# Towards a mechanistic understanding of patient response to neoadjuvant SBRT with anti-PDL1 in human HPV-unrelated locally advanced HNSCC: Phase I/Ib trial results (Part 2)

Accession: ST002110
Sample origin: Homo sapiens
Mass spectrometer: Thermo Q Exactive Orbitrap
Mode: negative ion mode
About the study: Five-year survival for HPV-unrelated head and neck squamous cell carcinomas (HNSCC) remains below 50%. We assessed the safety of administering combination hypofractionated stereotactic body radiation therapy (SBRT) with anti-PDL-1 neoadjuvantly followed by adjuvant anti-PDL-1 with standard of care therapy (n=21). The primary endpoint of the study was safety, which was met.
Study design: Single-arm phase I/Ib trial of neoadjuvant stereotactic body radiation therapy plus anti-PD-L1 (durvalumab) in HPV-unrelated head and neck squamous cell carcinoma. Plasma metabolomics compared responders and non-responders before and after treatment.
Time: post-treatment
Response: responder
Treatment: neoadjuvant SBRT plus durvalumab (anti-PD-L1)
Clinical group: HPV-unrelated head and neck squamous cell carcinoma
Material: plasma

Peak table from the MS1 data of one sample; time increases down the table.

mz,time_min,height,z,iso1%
228.064,0.69,1.4e5,-,-
130.943,0.69,9.6e4,-,-
85.039,0.69,5.2e4,-,-
582.980,0.70,1.1e5,-,-
404.004,0.70,8.1e4,-,-
664.983,0.70,7.4e4,-,-
701.023,0.70,6.7e4,-,-
538.020,0.70,4.6e4,-,-
621.982,0.70,4.3e4,-,-
731.012,0.70,4.0e4,-,-
636.952,0.70,1.7e5,-,-
500.977,0.70,1.7e5,-,-
702.981,0.70,1.5e5,-,-
322.955,0.70,1.5e5,-,-
336.971,0.70,1.4e5,-,-
649.009,0.70,1.2e5,-,-
718.955,0.70,9.8e4,-,-
732.970,0.70,9.6e4,-,-
687.007,0.70,9.5e4,-,-
652.926,0.70,7.9e4,-,-
375.972,0.70,7.2e4,-,-
308.979,0.70,6.6e4,-,-
457.976,0.70,6.2e4,-,-
406.956,0.70,5.5e4,-,-
635.996,0.70,5.0e4,-,-
420.932,0.70,4.3e4,-,-
746.986,0.70,4.0e4,-,-
285.085,0.70,3.9e4,-,-
380.914,0.70,3.9e4,-,-
612.907,0.70,3.7e4,-,-
500.915,0.70,3.6e4,-,-
540.973,0.70,3.4e4,-,-
185.017,0.70,3.3e4,-,-
498.956,0.70,3.3e4,-,-
607.966,0.70,3.3e4,-,-
530.904,0.70,3.2e4,-,-
555.952,0.70,3.0e4,-,-
582.918,0.70,2.8e4,-,-
650.967,0.71,1.4e5,-,-
770.969,0.71,5.1e4,-,-
